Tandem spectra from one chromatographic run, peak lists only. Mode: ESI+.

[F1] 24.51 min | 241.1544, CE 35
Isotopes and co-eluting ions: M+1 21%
Peak  Mass  height
1  196.0432  100
2  127.9904  30
3  84.0254  22
4  144.0380  16
5  223.1516  6
6  213.2250  5
7  168.1128  4
8  98.0938  4
9  158.0728  2
10  126.0967  2

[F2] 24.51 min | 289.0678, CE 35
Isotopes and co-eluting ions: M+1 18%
Peak  Mass  height
1  271.0367  100
2  270.0407  41
3  142.0360  38
4  171.1207  35
5  243.2067  30
6  186.1129  26
7  242.0038  19
8  185.0874  16
9  189.1019  15
10  174.9872  13

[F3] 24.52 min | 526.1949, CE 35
Peak  Mass  height
1  508.0494  100
2  460.9868  55
3  472.2930  42
4  243.1781  35
5  248.9926  32
6  350.3593  32
7  412.3547  31
8  430.0817  28
9  413.2277  27
10  382.0139  26

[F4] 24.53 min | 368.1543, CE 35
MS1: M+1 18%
Peak  Mass  height
1  131.9759  100
2  350.1211  27
3  187.9187  23
4  309.0679  12
5  169.9938  11
6  206.1509  11
7  327.0302  7
8  190.0302  6
9  171.0184  6
10  293.1220  5

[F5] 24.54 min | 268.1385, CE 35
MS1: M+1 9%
Peak  Mass  height
1  250.0950  100
2  169.9662  66
3  88.9848  59
4  251.0147  50
5  232.8603  19
6  135.9186  16
7  232.0911  11
8  126.0181  7
9  259.2959  7
10  253.0788  6

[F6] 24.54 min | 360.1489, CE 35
Peak  Mass  height
1  324.7051  100
2  341.3110  25
3  332.1132  17
4  152.1834  16
5  315.2368  16
6  198.0161  16
7  151.0892  15
8  288.9466  14
9  132.0652  11
10  179.9799  7

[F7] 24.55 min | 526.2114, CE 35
Peak  Mass  height
1  508.6871  100
2  454.0891  42
3  516.7349  30
4  392.1108  28
5  397.1254  20
6  334.0382  18
7  465.1959  17
8  182.0458  17
9  346.0464  16
10  382.1580  11

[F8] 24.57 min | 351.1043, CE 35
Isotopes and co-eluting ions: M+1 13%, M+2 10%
Peak  Mass  height
1  333.1266  100
2  129.8884  26
3  320.8308  24
4  267.1613  23
5  306.9792  19
6  342.0249  15
7  260.7434  12
8  256.1194  11
9  305.2094  10
10  315.1636  9

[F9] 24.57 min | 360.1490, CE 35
Peak  Mass  height
1  324.9643  100
2  342.8653  78
3  342.2349  61
4  324.1553  30
5  151.0807  29
6  152.8947  26
7  315.1155  24
8  313.9995  16
9  341.3446  16
10  151.9569  13

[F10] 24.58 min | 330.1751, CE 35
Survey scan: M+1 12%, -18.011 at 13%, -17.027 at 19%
Peak  Mass  height
1  312.9648  100
2  312.0496  19
3  151.0613  18
4  168.1064  10
5  295.0071  5
6  150.1317  4
7  294.3438  3
8  167.1029  3
9  286.1272  2
10  321.7277  2

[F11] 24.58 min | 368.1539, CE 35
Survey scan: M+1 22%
Peak  Mass  height
1  131.9933  100
2  205.9804  65
3  188.0691  46
4  350.1695  31
5  170.0761  18
6  190.0702  16
7  293.2766  15
8  189.0672  10
9  163.8856  8
10  323.3998  7

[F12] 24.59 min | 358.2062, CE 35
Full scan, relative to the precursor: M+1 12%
Peak  Mass  height
1  151.0689  100
2  312.9075  15
3  226.1037  3
4  340.4029  3
5  196.1053  3
6  133.1260  3
7  312.2840  3
8  294.9404  2

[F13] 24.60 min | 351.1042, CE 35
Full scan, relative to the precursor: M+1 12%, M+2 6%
Peak  Mass  height
1  333.0736  100
2  253.1524  23
3  138.9070  21
4  306.9775  19
5  342.6638  16
6  261.9178  11
7  248.3100  11
8  169.0580  9
9  127.1368  9
10  293.1151  8

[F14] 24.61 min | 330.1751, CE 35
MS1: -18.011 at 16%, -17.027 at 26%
Peak  Mass  height
1  313.1413  100
2  151.1073  45
3  168.1149  20
4  321.3432  7
5  294.8991  6
6  258.8565  4
7  150.1718  4
8  284.0689  4
9  288.8553  3
10  233.0110  3

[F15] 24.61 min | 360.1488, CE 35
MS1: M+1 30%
Peak  Mass  height
1  342.9562  100
2  324.8681  57
3  341.9679  46
4  324.1085  39
5  150.9836  28
6  198.0477  26
7  152.9667  21
8  313.8843  21
9  180.1017  20
10  152.0032  15

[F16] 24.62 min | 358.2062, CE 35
Peak  Mass  height
1  151.0798  100
2  313.0069  20
3  340.3917  4
4  312.2715  3
5  196.0222  2
6  349.3664  1
7  294.7412  1
8  132.9906  1
9  350.3028  1

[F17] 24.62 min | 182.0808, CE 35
Peak  Mass  height
1  164.9453  100
2  136.0626  24

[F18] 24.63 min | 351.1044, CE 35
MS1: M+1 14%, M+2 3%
Peak  Mass  height
1  333.1349  100
2  306.9109  25
3  174.9289  15
4  188.9665  13
5  319.2121  12
6  274.2092  11
7  305.1505  9
8  188.2128  8
9  232.1526  7
10  266.7196  7

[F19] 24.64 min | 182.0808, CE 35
Peak  Mass  height
1  164.9693  100
2  135.9837  24

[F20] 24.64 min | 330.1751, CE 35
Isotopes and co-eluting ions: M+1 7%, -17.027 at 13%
Peak  Mass  height
1  313.0005  100
2  312.3106  26
3  151.0746  24
4  167.9891  11
5  295.0595  5
6  251.7927  4
7  284.1562  3
8  311.3071  2
9  293.7953  2
10  273.1772  2

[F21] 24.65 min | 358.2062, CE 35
Peak  Mass  height
1  150.9581  100
2  313.0040  15
3  133.0797  3
4  312.2624  2
5  226.0440  2
6  196.1651  2

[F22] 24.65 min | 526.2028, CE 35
Peak  Mass  height
1  182.0721  100
2  508.1610  15
3  164.9687  12
4  363.8132  11
5  379.9261  9
6  266.2368  8
7  183.1065  7
8  425.8810  5
9  509.2891  5
10  406.0468  5

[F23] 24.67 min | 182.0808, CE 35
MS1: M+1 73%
Peak  Mass  height
1  164.9935  100
2  136.0070  24

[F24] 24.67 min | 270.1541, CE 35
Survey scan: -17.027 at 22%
Peak  Mass  height
1  252.1239  100
2  253.0108  28
3  138.0917  7
4  229.0866  4
5  210.0718  4
6  239.7966  3
7  228.2880  3
8  140.0656  3
9  124.9631  2
10  260.8826  2

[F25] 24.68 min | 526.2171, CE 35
Peak  Mass  height
1  181.9827  100
2  164.9590  20
3  182.9032  14
4  508.2511  12
5  481.1038  11
6  346.9932  8
7  377.8129  7
8  428.1883  7
9  380.3002  6
10  445.2012  6

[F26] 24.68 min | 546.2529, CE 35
Peak  Mass  height
1  182.0514  100
2  527.9180  38
3  164.9742  7
4  343.3502  5
5  344.2041  4
6  384.4286  4
7  428.0618  3
8  364.8158  3
9  365.7372  2
10  405.2372  2

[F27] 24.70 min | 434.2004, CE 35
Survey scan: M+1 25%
Peak  Mass  height
1  182.1261  100
2  302.1479  84
3  335.1142  61
4  287.0638  35
5  344.2715  24
6  345.2394  24
7  308.1141  16
8  165.0547  15
9  203.1173  13
10  136.1128  9

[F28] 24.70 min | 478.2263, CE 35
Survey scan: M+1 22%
Peak  Mass  height
1  181.9922  100
2  164.9604  17
3  146.9804  4
4  136.0210  3
5  323.2062  3
6  460.2082  3
7  296.6976  2
8  316.1407  1

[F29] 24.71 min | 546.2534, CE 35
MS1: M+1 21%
Peak  Mass  height
1  182.0676  100
2  528.0023  35
3  164.9462  8
4  384.0784  7
5  344.2086  5
6  343.3965  4
7  417.9448  3
8  417.0729  3
9  365.3224  3
10  366.0211  3

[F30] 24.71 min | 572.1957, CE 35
Peak  Mass  height
1  182.0685  100
2  164.9956  9
3  326.2969  3
4  344.0537  3
5  378.1898  2
6  554.2011  2
7  395.9506  1
8  409.8845  1
9  391.0843  1

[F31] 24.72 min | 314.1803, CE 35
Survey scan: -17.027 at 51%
Peak  Mass  height
1  296.1096  100
2  296.8805  46
3  286.3277  36
4  278.8940  35
5  135.0909  16
6  152.0461  12
7  131.9972  11
8  225.0048  11
9  181.9183  9
10  217.1176  6

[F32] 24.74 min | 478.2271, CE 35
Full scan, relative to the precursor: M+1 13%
Peak  Mass  height
1  182.0102  100
2  165.0303  16
3  147.0189  3
4  460.0208  3
5  323.1161  2
6  136.0297  2
7  297.0211  2
8  155.9992  1
9  296.2706  1

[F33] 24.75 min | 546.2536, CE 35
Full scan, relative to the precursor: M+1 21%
Peak  Mass  height
1  182.0728  100
2  528.1941  43
3  165.0677  11
4  344.0574  7
5  527.3656  6
6  366.0408  5
7  501.9066  2
8  427.9459  2
9  365.0153  2
10  383.2244  2

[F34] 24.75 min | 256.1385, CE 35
Peak  Mass  height
1  239.0041  100
2  238.1509  82
3  210.0951  81
4  130.1618  40
5  228.0560  23
6  124.0291  19
7  212.1448  15
8  195.8307  15
9  155.8756  13
10  131.0435  11

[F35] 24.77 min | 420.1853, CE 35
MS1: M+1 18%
Peak  Mass  height
1  182.1076  100
2  165.0309  14
3  135.9839  6
4  147.0516  2

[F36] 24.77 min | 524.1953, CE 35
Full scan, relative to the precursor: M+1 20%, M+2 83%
Peak  Mass  height
1  182.0922  100
2  165.0898  18
3  344.1521  3
4  361.0034  2
5  377.1074  1
6  449.0347  1
7  147.0997  1

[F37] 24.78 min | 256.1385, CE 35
Peak  Mass  height
1  238.1021  100
2  238.9482  95
3  210.0972  58
4  130.0857  29
5  123.9646  24
6  228.0053  21
7  212.1068  11
8  196.0134  11
9  214.8847  10
10  156.0907  10

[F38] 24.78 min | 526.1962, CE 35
Peak  Mass  height
1  182.0006  100
2  165.1373  12
3  183.1207  6
4  184.0988  2
5  508.0419  2
6  379.1678  1

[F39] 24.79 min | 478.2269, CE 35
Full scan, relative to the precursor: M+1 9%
Peak  Mass  height
1  181.9799  100
2  165.0394  17
3  460.1015  4
4  136.0900  2
5  147.0335  2
6  332.0991  1
7  448.2800  1
8  156.0076  1

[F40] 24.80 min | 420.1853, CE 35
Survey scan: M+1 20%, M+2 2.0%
Peak  Mass  height
1  182.0176  100
2  164.9164  14
3  135.9863  6
4  147.0235  2

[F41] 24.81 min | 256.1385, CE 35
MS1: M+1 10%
Peak  Mass  height
1  238.1147  100
2  239.0715  89
3  210.1804  46
4  130.0697  36
5  124.0529  23
6  196.0447  17
7  214.9779  15
8  212.1738  15
9  104.8987  10
10  227.1742  8

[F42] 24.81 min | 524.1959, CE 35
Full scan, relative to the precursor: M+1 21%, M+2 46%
Peak  Mass  height
1  182.0748  100
2  165.0535  11
3  361.8062  2
4  344.0728  2
5  395.1787  1

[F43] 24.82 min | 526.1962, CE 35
Peak  Mass  height
1  182.0017  100
2  164.9850  15
3  508.0372  4
4  183.1136  4
5  300.2215  2
6  344.8409  2
7  450.2150  1
8  184.1101  1

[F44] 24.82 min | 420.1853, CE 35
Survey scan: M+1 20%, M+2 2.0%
Peak  Mass  height
1  181.9818  100
2  182.9849  92
3  164.9286  19
4  166.0099  11
5  135.9296  8
6  137.0089  6
7  148.0253  4
8  146.9032  4
9  292.1555  2
10  303.1249  2

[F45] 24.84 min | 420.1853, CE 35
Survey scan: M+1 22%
Peak  Mass  height
1  182.0075  100
2  182.9199  88
3  166.0141  22
4  164.9911  15
5  402.9785  7
6  136.0299  6
7  148.0179  4
8  136.9691  4
9  292.0819  2
10  267.1759  2

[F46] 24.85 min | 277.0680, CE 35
Peak  Mass  height
1  235.2335  100
2  259.1304  36
3  258.1683  19
4  249.1543  7
5  248.2231  7
6  260.0272  6
7  163.2112  6
8  231.0730  5
9  147.9773  5
10  200.9387  5

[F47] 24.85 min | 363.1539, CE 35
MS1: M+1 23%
Peak  Mass  height
1  182.0415  100
2  345.1202  16
3  200.9809  15
4  233.9164  7
5  346.3122  7
6  317.1113  6
7  319.1706  6
8  135.0111  5
9  300.8937  5
10  165.1465  5

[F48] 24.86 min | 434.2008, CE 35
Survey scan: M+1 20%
Peak  Mass  height
1  182.0693  100
2  302.1766  69
3  287.1560  52
4  335.2104  50
5  308.1393  26
6  203.1163  20
7  345.2271  19
8  344.3195  17
9  165.0291  15
10  213.0969  12

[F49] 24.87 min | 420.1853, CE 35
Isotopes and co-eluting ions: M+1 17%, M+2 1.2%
Peak  Mass  height
1  183.0424  100
2  182.0099  87
3  166.0217  15
4  164.9689  12
5  136.9942  9
6  135.9685  8
7  403.1844  6
8  300.7226  3
9  345.7531  2
10  122.9876  2

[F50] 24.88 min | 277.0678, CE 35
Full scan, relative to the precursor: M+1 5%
Peak  Mass  height
1  235.1454  100
2  259.0452  37
3  258.1966  20
4  230.1179  9
5  231.1335  6
6  233.1702  5
7  149.0580  4
8  201.1416  4
9  148.1053  3
10  161.0077  2

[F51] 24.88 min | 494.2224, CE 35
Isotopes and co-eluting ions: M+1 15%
Peak  Mass  height
1  150.9851  100
2  312.7470  43
3  182.0857  30
4  296.8444  7
5  165.0353  7
6  476.1508  5
7  279.2203  3
8  183.1325  3
9  147.0686  2
10  243.1997  2

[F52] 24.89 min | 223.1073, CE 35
Peak  Mass  height
1  206.9731  100
2  204.9892  18
3  177.0668  15
4  208.9921  12
5  152.9812  6
6  195.0274  4
7  152.0062  3
8  149.0807  3
9  182.0236  2
10  96.9140  2

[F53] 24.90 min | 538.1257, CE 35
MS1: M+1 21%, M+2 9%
Peak  Mass  height
1  334.0175  100
2  409.1024  74
3  520.1854  10
4  306.0471  10
5  231.0328  6
6  317.0840  5
7  463.1702  1

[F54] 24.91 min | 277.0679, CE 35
Peak  Mass  height
1  235.1790  100
2  259.0203  57
3  249.0263  8
4  176.8627  5
5  260.2030  5
6  155.9961  3
7  186.8392  3
8  232.9839  3
9  205.2189  3
10  231.0112  3

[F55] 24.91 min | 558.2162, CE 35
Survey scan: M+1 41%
Peak  Mass  height
1  182.0150  100
2  540.1854  24
3  165.0080  15
4  196.8253  5
5  178.8530  3
6  539.3617  3
7  267.1671  2
8  377.0067  2
9  429.1470  1
10  323.0378  1

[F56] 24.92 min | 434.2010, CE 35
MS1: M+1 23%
Peak  Mass  height
1  182.0050  100
2  287.0942  78
3  308.0737  43
4  302.1314  40
5  335.1770  23
6  164.9647  15
7  345.1228  11
8  203.2017  9
9  135.9671  8
10  344.2081  8

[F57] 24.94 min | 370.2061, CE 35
Peak  Mass  height
1  131.9626  100
2  183.1895  6
3  182.0955  5
4  208.1719  3
5  270.1758  2
6  326.1103  2
7  353.1383  2
8  239.0696  2
9  352.2007  2
10  324.0411  2

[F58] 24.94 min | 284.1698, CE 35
Peak  Mass  height
1  266.2906  100
2  248.1082  65
3  247.0772  55
4  238.1804  48
5  135.0298  38
6  248.8890  37
7  95.0825  35
8  182.1170  34
9  223.9736  27
10  149.1365  26

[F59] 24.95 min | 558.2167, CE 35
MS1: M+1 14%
Peak  Mass  height
1  182.0878  100
2  540.0238  38
3  164.9998  16
4  179.0214  5
5  197.0274  3
6  300.1780  2
7  378.0007  2
8  470.1962  1
9  429.4109  1

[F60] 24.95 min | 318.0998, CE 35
Peak  Mass  height
1  196.9338  100
2  179.0802  43
3  300.1997  5
4  137.0291  4
5  121.8710  3
6  147.0218  3
7  301.1604  2
8  276.7963  2
9  282.0379  1
10  156.0544  1

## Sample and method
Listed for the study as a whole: Petroselinum crispum, blank sample
Instrument: LTQ-FT (Thermo Fisher Scientific)
This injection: tissue: shoot; organism: Petroselinum crispum; treatment: greenhouse grown
Dataset: LC-MS analysis of parsley
